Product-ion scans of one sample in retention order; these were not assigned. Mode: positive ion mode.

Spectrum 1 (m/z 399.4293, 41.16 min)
LOW (below 5%): 355.3840	330.3912	323.3343	309.3564	282.3538	200.0403	199.1814	190.1530	179.1653	155.1339	145.0999	127.1267	123.0360	109.1120	95.1334
MID (5-25%): 365.3976	345.3193	337.3934	311.3867	299.2448	273.3246	268.2310	256.2469	255.2677	218.2183	163.1385	137.1599	125.1193
HIGH (above 25% of base peak): 383.4548	382.3759	300.2148	274.2761	232.2017	231.2663	191.1554

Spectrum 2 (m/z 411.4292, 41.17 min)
LOW (below 5%): 381.3833	380.4616	379.2959	376.3134	367.4185	355.9604	352.3509	337.3501	323.2970	312.3181	299.2528	298.3259	283.3071	267.3244	243.1786	215.1830	201.1484	127.1001	123.0191	109.0442
MID (5-25%): 394.4396	392.4570	382.4478	375.3670	369.3420	365.4330	355.2962	353.3969	351.3852	327.3380	285.2669	217.0802	100.0830
HIGH (above 25% of base peak): 411.4231	393.4130	383.4457

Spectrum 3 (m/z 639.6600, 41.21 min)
LOW (below 5%): 630.7549	622.6805	604.6665	603.4518	595.4693	581.4874	580.5583	576.7165	563.5593	555.5914	554.8244	550.7564	538.5418	537.5777	527.5705	523.6037	521.4246	507.6582	503.5566	497.4027	463.4285	453.4250	398.3497	369.3490	329.2040	324.9983
MID (5-25%): 621.5198	583.5505	579.5518	565.6243	515.4517	314.3420	313.3326
HIGH (above 25% of base peak): 328.3236	327.3445	326.3449

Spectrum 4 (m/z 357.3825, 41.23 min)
LOW (below 5%): 350.9040	341.2795	315.3427	314.2384	308.3809	301.9896	282.7870	273.2927	269.2592	255.1630	251.1765	217.2304	215.2547	211.2690	205.2317	203.2176	191.1673	189.2183	175.2107	161.1233	149.1792	147.0630	132.8365	115.0998	113.0961
MID (5-25%): 313.3134	311.3107	301.2677	259.3156	245.2981	231.2453
HIGH (above 25% of base peak): 340.3745	339.4151	312.3783

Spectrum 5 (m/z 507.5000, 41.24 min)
LOW (below 5%): 477.5269	475.4464	465.5197	460.6865	450.4447	449.4954	421.4730	418.3939	405.4985	404.4107	395.3928	393.4079	391.4606	377.4485	367.3683	351.4349	345.4201	337.3963	335.3466	323.3834	293.2818	256.2888	253.1929	252.2305	225.0992	209.2207	183.1722	167.1561
MID (5-25%): 498.8877	471.5487	451.4765	447.5272	433.4469	255.2661	227.1906
HIGH (above 25% of base peak): 489.5529

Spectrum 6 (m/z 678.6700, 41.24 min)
LOW (below 5%): 247.2067	124.9994	104.1067
MID (5-25%): 186.0771
HIGH (above 25% of base peak): 185.0765	184.0727

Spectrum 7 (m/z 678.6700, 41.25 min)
LOW (below 5%): 662.7343	660.0134	646.7488	643.6649	642.6324	630.9648	625.5564	621.6124	618.6326	602.6369	591.6571	588.4669	576.4008	567.5483	566.4976	555.5276	537.6498	508.5132	379.2854	313.1631
MID (5-25%): 660.6272	623.5279	622.6210	620.5066	367.4133	186.0266	185.0183
HIGH (above 25% of base peak): 661.5464	312.3141	184.0558

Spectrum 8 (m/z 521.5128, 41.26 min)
LOW (below 5%): 493.5445	491.5253	489.5759	486.5935	479.4435	477.5085	464.5062	448.6795	421.4233	419.3769	409.4403	408.4849	405.3670	391.4312	313.3082	255.1696	237.2550	209.1530	165.1470	140.1426	137.1326	135.1148	123.0459	121.1470
MID (5-25%): 475.5560	465.3735	463.4790	461.4843	401.4059	395.3198	377.4399	341.3608	285.2043	191.1642
HIGH (above 25% of base peak): 504.5500	503.5280

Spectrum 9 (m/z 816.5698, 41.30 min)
LOW (below 5%): 799.9255	797.7150	784.5967	781.7220	756.1548	704.7128	702.5851	676.6381	675.5723
MID (5-25%): 780.6437	662.5189	631.6831	184.0101
HIGH (above 25% of base peak): 798.6871	782.7300

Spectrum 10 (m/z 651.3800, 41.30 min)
LOW (below 5%): 185.0764
MID (5-25%): 483.1919	184.0728
HIGH (above 25% of base peak): 651.3796	595.3167	539.2544

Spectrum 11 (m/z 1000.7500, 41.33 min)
LOW (below 5%): 982.9604	403.3107	387.3234	359.2892	343.3312	299.2790	227.9381
MID (5-25%): 983.8337
HIGH (above 25% of base peak): 255.2307	227.1848

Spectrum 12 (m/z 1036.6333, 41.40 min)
LOW (below 5%): 527.2812
HIGH (above 25% of base peak): 875.7634	874.7426

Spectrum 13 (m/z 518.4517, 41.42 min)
LOW (below 5%): 503.4238	502.4210	445.4000	405.3196	389.3383	364.3249	317.2430	300.3254	277.2124	273.1468	219.1374	203.1065	140.1068
MID (5-25%): 363.3221	264.2678	251.1972
HIGH (above 25% of base peak): 518.4518	406.3274

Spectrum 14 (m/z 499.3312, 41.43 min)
MID (5-25%): 499.3324	387.2075
HIGH (above 25% of base peak): 443.2697

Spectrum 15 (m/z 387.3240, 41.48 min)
LOW (below 5%): 331.2657	243.1803	203.0219
MID (5-25%): 369.3883	219.1202	173.0578
HIGH (above 25% of base peak): 201.1424

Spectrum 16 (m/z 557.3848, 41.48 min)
LOW (below 5%): 538.5568	536.7999	516.6617	471.3668	459.2625	443.2686	420.0316	419.2328	403.1998	394.7147	387.0952	339.2068	312.3265	298.3091	295.8820	292.2015	239.0819	238.0928	205.7568	165.1642	149.0941	149.0594	135.0802	125.0953	123.1164	123.0799	121.1010	111.1171	109.1014	97.1011	95.0854
MID (5-25%): 389.1863	363.1708	295.1455
HIGH (above 25% of base peak): 501.3114	445.2489

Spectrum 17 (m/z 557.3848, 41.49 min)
LOW (below 5%): 548.8549	527.6058	525.4692	522.5665	521.5767	520.7128	515.4623	513.4704	511.5094	510.3844	502.2838	499.3951	497.5025	483.4005	482.7444	475.4387	473.3800	472.3293	471.4270	459.4042	444.3840	440.4579	435.4265	423.0667	419.3877	371.2187	341.2274	300.3292	298.3264	295.1768
MID (5-25%): 540.4396	538.5552	500.4676	445.3735
HIGH (above 25% of base peak): 539.5077	501.3582

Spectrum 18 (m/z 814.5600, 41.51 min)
LOW (below 5%): 782.9645	780.2219	771.7301	757.4924	738.7936	684.6171	673.7565	671.6262	660.5156	652.5603	632.6666	631.8083	629.0448	627.7676	488.3590	436.3322	434.1826	433.3331
MID (5-25%): 797.7394	780.8225	778.5371	756.5956	755.4218	737.6606	727.6573	702.6653	630.5675	487.3482	486.2328	485.2657	461.3702	435.3000	184.1263
HIGH (above 25% of base peak): 814.5574	796.6759	629.6697

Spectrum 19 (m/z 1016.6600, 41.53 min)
LOW (below 5%): 898.9081	668.5234	227.2187
MID (5-25%): 999.7751	999.1401	975.4034	973.3203	957.8453	931.6344	905.2416	893.1838	876.0443	871.6995	855.8103	853.5411	830.7765	828.5975	814.2566	758.9637	725.6672	709.7823	691.6632	677.4554	645.4017	630.4586	563.8382	512.6062	511.5690	510.6760	283.7655	255.1850
HIGH (above 25% of base peak): 854.8973	692.7398	530.5928	529.6102	528.7523

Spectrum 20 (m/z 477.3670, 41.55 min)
LOW (below 5%): 461.2368	435.5067	418.4624	417.4542	393.3568	392.4459	389.4330	379.4633	375.4640	365.4134	364.4334	355.4239	351.4022	323.2027	247.2709	209.1772	193.1783	191.1500	183.1812	181.1466	165.2133	153.1466	149.1175	139.1211	137.1813	125.0526	123.1424
MID (5-25%): 460.4032	431.5217	419.4614	403.4794	151.1844
HIGH (above 25% of base peak): 459.5493	421.3735

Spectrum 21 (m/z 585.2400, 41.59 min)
LOW (below 5%): 529.4429	528.3979	527.5132	475.4902	472.4554
MID (5-25%): 566.6556	340.0341	211.2077
HIGH (above 25% of base peak): 568.1571

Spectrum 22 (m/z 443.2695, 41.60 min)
LOW (below 5%): 426.4297	424.4691	388.1724	331.1736	317.2239	300.3224	275.1503
MID (5-25%): 425.4223
HIGH (above 25% of base peak): 387.2338

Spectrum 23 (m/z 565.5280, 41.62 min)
LOW (below 5%): 535.5592	534.5886	530.6278	518.6339	510.1414	506.6995	503.5731	489.5566	481.4689	477.4885	463.5327	449.5179	447.5073	435.4380	433.5033	424.4651	423.1523	421.4295	419.3850	417.4020	379.3937	337.2355	309.2271	255.3113
MID (5-25%): 548.4902	546.8511	533.4415	529.4930	519.5948	508.5770	505.5176	491.4613	371.1805
HIGH (above 25% of base peak): 547.5857	509.3857	507.4955

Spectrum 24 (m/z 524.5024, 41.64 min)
LOW (below 5%): 509.6689	508.1229	490.6900	482.6514	481.5473	480.5283	476.7318	467.5701	465.5168	451.4826	450.5238	440.4613	437.4135	434.4585	425.7243	424.4687	423.4741	402.4379	326.3989	321.2291	269.3052	229.1535	138.1260
MID (5-25%): 496.6663	489.5717	488.5834	469.3836	468.4933	466.5022	464.5582
HIGH (above 25% of base peak): 507.4141	506.5067

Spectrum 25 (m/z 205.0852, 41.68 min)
LOW (below 5%): 105.1095
MID (5-25%): 164.0351	162.1235	159.9399	149.8973	146.8368	145.0850
HIGH (above 25% of base peak): 163.0914	149.1167	135.1745

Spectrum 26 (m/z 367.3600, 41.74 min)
LOW (below 5%): 350.2443	335.3868	321.3333	309.3045	307.3126	295.2552	293.2868	279.2591	265.2594	251.3045	237.2925	213.2508	209.2506	185.1507	181.1977	177.2037	167.1879	165.1005	153.1452	151.1370	139.0645	111.1516	109.0703	99.1036	97.0766	95.0690	83.0947
MID (5-25%): 367.3566	331.3467	311.2284	283.2508	269.2377	255.2561	227.2155	199.1742
HIGH (above 25% of base peak): 349.3505

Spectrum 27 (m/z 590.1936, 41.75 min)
LOW (below 5%): 586.4257	511.2479	437.2046	419.4088	193.1235	177.9461	157.0738	106.8499
MID (5-25%): 484.8023	435.3631	291.2295	247.2097	235.1690	165.9132	149.0585	140.1429	133.0856	97.0647	95.0861
HIGH (above 25% of base peak): 590.1942

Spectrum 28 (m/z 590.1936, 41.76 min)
LOW (below 5%): 560.6243	558.6002	546.4439	528.5211	517.4885	479.4732	460.7354	434.3043	404.4183
MID (5-25%): 559.6194	557.5596	554.5656	553.5714	545.5477	544.5645	543.5437	534.4784	533.5967	532.6436	531.5352	530.5403	529.4863	527.6874	518.5588	516.4551	505.4664	478.2810	477.4109	473.5387	449.4672	447.2118	435.4286	308.2890
HIGH (above 25% of base peak): 573.4682	572.5884	571.5800

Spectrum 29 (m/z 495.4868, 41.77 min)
LOW (below 5%): 451.5063	434.7319	432.5271	410.6526	409.3121	407.4738	379.4497	373.3893	355.3809	269.2654	226.2154	156.1250
MID (5-25%): 476.5694	463.5065	462.5613	459.4550	449.4524	439.9898	437.3655	393.3940	324.3353	309.3350	301.1176	239.2791	193.2354	183.1875	151.1158	137.1106	123.0948	111.1467	109.1474
HIGH (above 25% of base peak): 478.4026	477.4932	439.2761	211.1715	185.1377

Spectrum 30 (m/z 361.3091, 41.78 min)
LOW (below 5%): 303.2454	291.3545	263.2061	259.2096	249.2249	245.2862	231.1261	219.1967	217.1805	205.2257	203.1530	193.1795	191.0813	189.1604	177.1166	165.1104	163.1357	151.0685	147.0799	139.1165	137.0829	133.0985	125.0594	123.0778	118.9847	111.0439	109.1070	107.0673	95.0873	81.0396
MID (5-25%): 343.3231	305.1285	247.1820	149.0714	135.0398
HIGH (above 25% of base peak): 175.0905

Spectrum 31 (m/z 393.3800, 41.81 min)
LOW (below 5%): 333.4112	323.3740	319.3414	291.3199	249.2528	189.2000	183.2061	181.2347	155.0898	150.0737	149.0840	141.1214	138.9634	125.1168	113.1375	111.1148	95.0934
MID (5-25%): 357.4249	351.4333	347.3937	337.4048	335.3864	309.3327	295.3191	281.2436	277.3306	267.3374	207.1990	193.1886	165.1234	151.1485	137.1007	123.1198	109.1257
HIGH (above 25% of base peak): 376.3493	375.4519

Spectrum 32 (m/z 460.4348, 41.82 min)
LOW (below 5%): 425.4058	424.5037	416.4994	402.4303	400.4553	383.6766	374.9902	348.3585	339.3968	205.2202	193.2233	177.1699	167.1794	165.2103	163.1450	151.1753	149.1093	143.1775	139.1777	127.1496	123.1214	109.1479	99.0886	95.0760
MID (5-25%): 443.4353	441.4705	404.2964	403.4201	146.1581	131.8595
HIGH (above 25% of base peak): 442.4681	131.0422	113.0797

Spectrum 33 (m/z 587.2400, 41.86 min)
LOW (below 5%): 576.1723	554.5444	552.4469	551.6353	543.5286	531.4952	527.4478	526.5774	525.5594	515.5015	513.1875	511.5066	499.3950	487.6959	485.5643	475.2897	474.5780	447.4144	431.3696	399.3971	393.4185	369.2850	346.2791	342.0501	341.0396	340.0682	300.2042	287.3402	276.2164	212.2138
MID (5-25%): 568.7975	529.5903	500.4144	213.2152	211.2543
HIGH (above 25% of base peak): 569.9702

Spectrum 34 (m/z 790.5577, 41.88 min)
LOW (below 5%): 773.7389	771.9117	762.6129	754.6421	747.5399	732.7223	731.6809	730.6226	649.6616	606.5429	604.8093	481.4511	463.2651	462.4137	461.3469	436.2711	435.2932	434.2480	184.0660
MID (5-25%): 772.7162	756.7742
HIGH (above 25% of base peak): 605.6775

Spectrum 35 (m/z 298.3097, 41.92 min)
LOW (below 5%): 298.1985	298.1648
MID (5-25%): 298.2519	297.3342
HIGH (above 25% of base peak): 298.3465	298.3101

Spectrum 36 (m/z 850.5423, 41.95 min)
LOW (below 5%): 832.0953	787.7411	708.6161	513.3875	371.2902
MID (5-25%): 833.7887	814.8105	776.8778	765.6248	763.0579	749.7301	738.7135	734.7415	709.7529	683.9393	667.7706	597.4779	594.3832	568.3573	566.3831	561.3616	548.6492	547.6071	484.3700	455.5521	454.4614	184.0888
HIGH (above 25% of base peak): 832.7208	816.7140	792.7100	791.5985	790.5751	763.6798	665.6243	549.5988	286.9083

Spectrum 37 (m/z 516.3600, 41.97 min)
LOW (below 5%): 482.4845	469.5411	461.4048	457.3920	404.3515	403.3300	390.3134	358.3451	355.3893	324.3703	298.3314	249.1399	232.2477	123.1350
MID (5-25%): 507.6046	497.7457	486.5837	484.5636	481.5825	480.4378	472.6696	471.4928	470.5587	459.4209	458.4493	456.5306	453.3963	431.3973	268.3216	261.1823	233.2662	189.1779	169.1367
HIGH (above 25% of base peak): 499.4193	498.5278	460.3738

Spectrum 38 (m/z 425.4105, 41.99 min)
LOW (below 5%): 406.4949	368.4419	367.4523	366.4409	363.3206	353.3488	341.3488	340.6721	337.1297	325.3387	313.3009	312.3886	296.3510	291.2065	281.2341	271.3304	197.1872	169.1713	155.1365	151.1749	139.0784	137.1462	125.1346	95.0999
MID (5-25%): 389.4099	383.4112	379.4330	369.2912	365.4037	355.3735	257.3235	141.1146	123.1099
HIGH (above 25% of base peak): 407.4247

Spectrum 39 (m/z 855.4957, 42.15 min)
LOW (below 5%): 838.6714	837.7230	819.4674	797.7102	796.6979	795.8009	770.6686	768.6045	743.7672	742.7631	619.4078	601.3901	596.5061	575.3718	574.4054	521.4968	439.2624	283.8804	265.0826	203.1111
MID (5-25%): 670.5792	613.6270
HIGH (above 25% of base peak): 595.5813	573.6567	283.0281

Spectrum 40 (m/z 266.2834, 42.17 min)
LOW (below 5%): 224.2021	195.0858	193.2300	191.1516	170.1997	164.1646	141.1717	138.1075	137.1491	125.1688	123.1639	112.1158	109.0821	97.1222
MID (5-25%): 249.1671	210.0783	208.2118	207.0487	205.9900	196.1764	192.1921	181.1882	169.2083	167.9508	154.1353	152.1373	151.1397	140.0781	126.1422	111.1226
HIGH (above 25% of base peak): 248.2209	209.1678	194.1932	180.1404	167.1378	166.1639

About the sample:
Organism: Homo sapiens
Instrument: LTQ Orbitrap Velos
Preparation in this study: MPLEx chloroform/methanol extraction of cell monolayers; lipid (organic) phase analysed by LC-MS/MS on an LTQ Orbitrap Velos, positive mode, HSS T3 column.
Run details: material: primary human airway epithelial cells; time: 0 h; method: lipidomics LC-MS/MS positive mode, HSS T3 column, LTQ Orbitrap Velos; treatment: mock infection
Dataset: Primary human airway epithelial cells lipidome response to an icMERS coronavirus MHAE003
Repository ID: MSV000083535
